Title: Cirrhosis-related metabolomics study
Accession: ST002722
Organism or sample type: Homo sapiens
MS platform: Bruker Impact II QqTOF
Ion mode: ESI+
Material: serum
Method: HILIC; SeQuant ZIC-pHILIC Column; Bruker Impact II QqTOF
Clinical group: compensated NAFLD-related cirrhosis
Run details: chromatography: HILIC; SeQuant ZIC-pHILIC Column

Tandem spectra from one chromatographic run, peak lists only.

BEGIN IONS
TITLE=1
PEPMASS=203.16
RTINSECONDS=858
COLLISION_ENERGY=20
70.07 999
71.06 470
88.09 219
115.09 199
116.08 541
203.16 271
END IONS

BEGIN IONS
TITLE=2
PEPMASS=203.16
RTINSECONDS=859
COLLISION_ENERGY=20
70.07 999
71.06 413
88.09 210
116.08 553
203.16 482
END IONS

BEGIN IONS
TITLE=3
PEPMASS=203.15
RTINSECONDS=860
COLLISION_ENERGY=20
70.07 999
71.06 448
88.09 265
115.09 129
116.07 445
133.10 161
158.14 124
203.16 351
END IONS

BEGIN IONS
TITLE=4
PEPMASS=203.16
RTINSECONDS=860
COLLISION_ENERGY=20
70.07 999
71.06 516
88.09 241
101.01 133
116.08 612
172.11 137
203.16 368
END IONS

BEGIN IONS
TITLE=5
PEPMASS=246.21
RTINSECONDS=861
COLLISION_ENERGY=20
70.07 224
88.08 215
228.20 223
246.21 999
END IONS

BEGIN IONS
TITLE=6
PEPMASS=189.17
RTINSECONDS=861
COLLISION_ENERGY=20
84.08 999
END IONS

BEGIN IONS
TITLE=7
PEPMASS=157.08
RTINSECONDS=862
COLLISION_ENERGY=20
82.06 83
83.06 175
93.05 86
95.06 66
98.98 63
110.08 999
111.08 64
END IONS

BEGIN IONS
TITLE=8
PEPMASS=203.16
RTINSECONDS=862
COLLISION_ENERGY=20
70.07 999
71.06 348
88.09 139
116.07 459
133.10 124
158.13 140
172.11 112
203.16 346
END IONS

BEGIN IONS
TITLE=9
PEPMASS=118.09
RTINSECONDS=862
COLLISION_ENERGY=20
118.09 999
END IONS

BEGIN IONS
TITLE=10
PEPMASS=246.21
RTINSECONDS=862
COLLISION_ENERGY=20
106.09 219
246.21 999
END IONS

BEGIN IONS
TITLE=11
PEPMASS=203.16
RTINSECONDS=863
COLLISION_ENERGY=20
70.07 999
71.06 451
88.09 307
116.08 592
158.13 200
203.16 489
END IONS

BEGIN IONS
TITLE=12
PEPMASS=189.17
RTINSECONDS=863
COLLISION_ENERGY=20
84.09 999
130.09 630
END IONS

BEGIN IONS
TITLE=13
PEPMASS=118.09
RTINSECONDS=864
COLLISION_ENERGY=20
72.08 293
118.09 999
END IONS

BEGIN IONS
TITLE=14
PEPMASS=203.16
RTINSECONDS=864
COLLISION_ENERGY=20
70.07 999
71.06 459
88.09 285
115.09 93
116.08 568
158.13 212
172.12 93
203.16 379
END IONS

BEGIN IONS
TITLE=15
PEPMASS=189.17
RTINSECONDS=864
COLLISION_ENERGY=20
84.08 999
130.09 363
189.17 296
END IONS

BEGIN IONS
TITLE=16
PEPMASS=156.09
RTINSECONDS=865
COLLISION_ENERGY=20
82.06 119
83.06 226
93.05 67
95.07 89
98.98 60
110.08 999
111.08 74
156.08 117
END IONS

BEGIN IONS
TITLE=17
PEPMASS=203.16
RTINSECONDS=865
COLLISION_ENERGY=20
70.07 999
71.06 420
88.09 267
115.09 127
116.08 419
133.10 131
158.13 134
172.11 84
203.16 448
END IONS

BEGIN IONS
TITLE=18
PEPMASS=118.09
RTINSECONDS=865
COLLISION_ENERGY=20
118.09 999
END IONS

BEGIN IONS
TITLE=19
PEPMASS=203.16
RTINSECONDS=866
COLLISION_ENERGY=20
70.07 999
71.06 488
88.09 239
115.09 109
116.08 554
133.10 93
158.13 179
172.11 105
203.16 541
END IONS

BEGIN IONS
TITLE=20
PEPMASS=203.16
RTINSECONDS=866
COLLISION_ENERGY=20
70.07 999
71.06 411
72.08 116
88.09 303
115.09 93
116.08 373
119.02 96
133.10 114
158.13 203
203.16 657
END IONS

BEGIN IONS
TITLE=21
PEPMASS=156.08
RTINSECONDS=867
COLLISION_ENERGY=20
82.06 130
83.06 276
93.05 176
95.07 121
98.98 75
110.08 999
156.08 118
END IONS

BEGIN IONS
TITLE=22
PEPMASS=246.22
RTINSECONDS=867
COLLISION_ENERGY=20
246.21 999
END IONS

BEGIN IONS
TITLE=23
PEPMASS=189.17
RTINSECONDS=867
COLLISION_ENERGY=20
84.08 999
130.09 401
189.17 168
END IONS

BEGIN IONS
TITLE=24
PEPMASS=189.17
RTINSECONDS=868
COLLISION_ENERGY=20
84.08 999
130.09 498
189.17 210
END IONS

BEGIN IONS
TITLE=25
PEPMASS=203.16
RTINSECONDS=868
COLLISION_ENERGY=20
70.07 999
71.06 253
88.09 221
101.01 80
115.09 71
116.08 352
133.10 114
158.13 143
172.11 94
203.16 321
END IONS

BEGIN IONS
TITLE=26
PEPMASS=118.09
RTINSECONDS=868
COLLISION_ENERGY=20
118.09 999
END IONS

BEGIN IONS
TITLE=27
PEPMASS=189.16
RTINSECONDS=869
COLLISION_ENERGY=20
84.09 999
130.09 268
189.17 224
END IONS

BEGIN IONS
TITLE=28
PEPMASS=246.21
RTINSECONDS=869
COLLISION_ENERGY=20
88.08 209
246.21 999
END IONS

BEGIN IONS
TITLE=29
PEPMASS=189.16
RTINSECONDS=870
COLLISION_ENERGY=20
84.08 999
130.09 488
189.17 175
END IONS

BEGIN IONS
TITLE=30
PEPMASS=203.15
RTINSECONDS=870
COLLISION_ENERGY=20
70.07 999
71.06 416
88.09 231
116.08 393
133.10 115
158.14 131
203.16 505
END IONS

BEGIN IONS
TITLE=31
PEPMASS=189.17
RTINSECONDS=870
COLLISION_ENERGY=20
84.09 999
130.09 351
189.17 240
END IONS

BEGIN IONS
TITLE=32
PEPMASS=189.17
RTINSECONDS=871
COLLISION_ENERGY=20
84.08 999
130.09 496
189.17 214
END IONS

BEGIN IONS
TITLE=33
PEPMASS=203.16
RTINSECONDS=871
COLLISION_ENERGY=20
70.07 999
71.06 394
88.09 207
116.08 377
119.02 80
158.13 132
203.16 459
END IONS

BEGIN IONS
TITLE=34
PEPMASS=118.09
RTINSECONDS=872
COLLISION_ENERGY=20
118.09 999
END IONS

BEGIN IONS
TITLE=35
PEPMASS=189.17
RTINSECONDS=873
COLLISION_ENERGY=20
84.08 999
130.09 333
189.17 170
END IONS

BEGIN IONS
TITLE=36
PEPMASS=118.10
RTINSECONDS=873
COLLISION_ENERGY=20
118.09 999
END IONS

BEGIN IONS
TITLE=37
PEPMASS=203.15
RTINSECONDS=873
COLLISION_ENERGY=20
70.07 999
71.06 416
88.09 246
116.08 465
158.13 164
203.16 525
END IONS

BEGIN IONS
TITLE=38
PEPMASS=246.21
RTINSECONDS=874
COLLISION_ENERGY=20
246.21 999
END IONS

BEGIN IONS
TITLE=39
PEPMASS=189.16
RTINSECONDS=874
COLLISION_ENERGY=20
84.08 999
130.09 390
189.17 214
END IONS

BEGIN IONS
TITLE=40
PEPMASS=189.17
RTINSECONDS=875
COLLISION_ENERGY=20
84.09 999
130.09 368
189.16 220
END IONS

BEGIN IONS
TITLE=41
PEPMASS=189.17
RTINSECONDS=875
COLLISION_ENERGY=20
84.08 999
130.09 297
189.17 260
END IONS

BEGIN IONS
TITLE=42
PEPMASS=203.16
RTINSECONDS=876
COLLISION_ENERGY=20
70.07 999
71.06 319
88.09 234
116.08 420
158.14 157
203.16 448
END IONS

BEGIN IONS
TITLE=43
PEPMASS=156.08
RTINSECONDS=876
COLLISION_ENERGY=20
82.06 121
83.06 263
93.05 171
95.06 78
98.98 98
110.08 999
156.08 146
END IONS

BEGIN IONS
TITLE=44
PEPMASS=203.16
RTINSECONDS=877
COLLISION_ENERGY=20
70.07 999
71.06 318
88.09 414
101.01 130
116.08 450
158.13 182
203.16 568
END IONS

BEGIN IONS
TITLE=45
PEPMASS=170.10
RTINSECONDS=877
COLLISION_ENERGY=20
96.07 999
END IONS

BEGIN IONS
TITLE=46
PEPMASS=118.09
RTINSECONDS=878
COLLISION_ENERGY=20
118.09 999
END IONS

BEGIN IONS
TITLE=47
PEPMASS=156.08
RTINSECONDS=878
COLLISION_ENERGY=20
82.06 137
83.06 270
93.05 136
95.06 92
98.98 96
110.08 999
111.08 79
156.08 106
END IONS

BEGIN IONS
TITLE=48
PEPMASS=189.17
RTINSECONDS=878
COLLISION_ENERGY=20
84.08 999
130.09 387
189.16 201
END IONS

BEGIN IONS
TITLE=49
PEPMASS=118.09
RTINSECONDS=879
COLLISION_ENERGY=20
118.09 999
END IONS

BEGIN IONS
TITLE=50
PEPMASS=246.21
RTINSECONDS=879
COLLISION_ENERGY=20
88.08 223
246.21 999
END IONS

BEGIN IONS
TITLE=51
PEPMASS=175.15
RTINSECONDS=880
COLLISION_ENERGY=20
84.08 999
130.09 505
END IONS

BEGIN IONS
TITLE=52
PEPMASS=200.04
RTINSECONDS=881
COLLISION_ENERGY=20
70.07 999
71.06 605
98.98 508
101.01 472
END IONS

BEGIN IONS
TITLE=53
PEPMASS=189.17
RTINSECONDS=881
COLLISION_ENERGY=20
84.08 999
130.09 293
189.17 170
END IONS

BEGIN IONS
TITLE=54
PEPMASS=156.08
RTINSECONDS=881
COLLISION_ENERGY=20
82.06 181
83.06 208
93.05 147
95.06 85
98.98 100
110.08 999
END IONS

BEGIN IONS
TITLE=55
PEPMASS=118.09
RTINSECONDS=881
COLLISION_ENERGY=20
118.09 999
END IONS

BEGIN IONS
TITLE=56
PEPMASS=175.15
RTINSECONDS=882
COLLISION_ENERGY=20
84.08 999
130.09 340
END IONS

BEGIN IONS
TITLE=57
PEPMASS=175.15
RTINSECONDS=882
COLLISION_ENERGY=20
84.09 999
130.09 286
END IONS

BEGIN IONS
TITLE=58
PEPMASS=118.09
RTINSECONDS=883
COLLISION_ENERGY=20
118.09 999
END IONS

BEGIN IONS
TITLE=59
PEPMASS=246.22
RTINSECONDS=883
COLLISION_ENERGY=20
246.21 999
END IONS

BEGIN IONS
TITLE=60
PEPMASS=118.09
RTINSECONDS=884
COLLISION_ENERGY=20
118.09 999
END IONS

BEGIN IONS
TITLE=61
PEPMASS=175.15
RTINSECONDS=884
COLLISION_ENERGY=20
84.08 999
130.09 299
END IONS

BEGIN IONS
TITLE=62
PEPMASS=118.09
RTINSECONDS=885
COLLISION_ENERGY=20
118.09 999
END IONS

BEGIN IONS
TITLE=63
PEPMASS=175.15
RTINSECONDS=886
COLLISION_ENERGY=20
84.08 999
130.09 370
END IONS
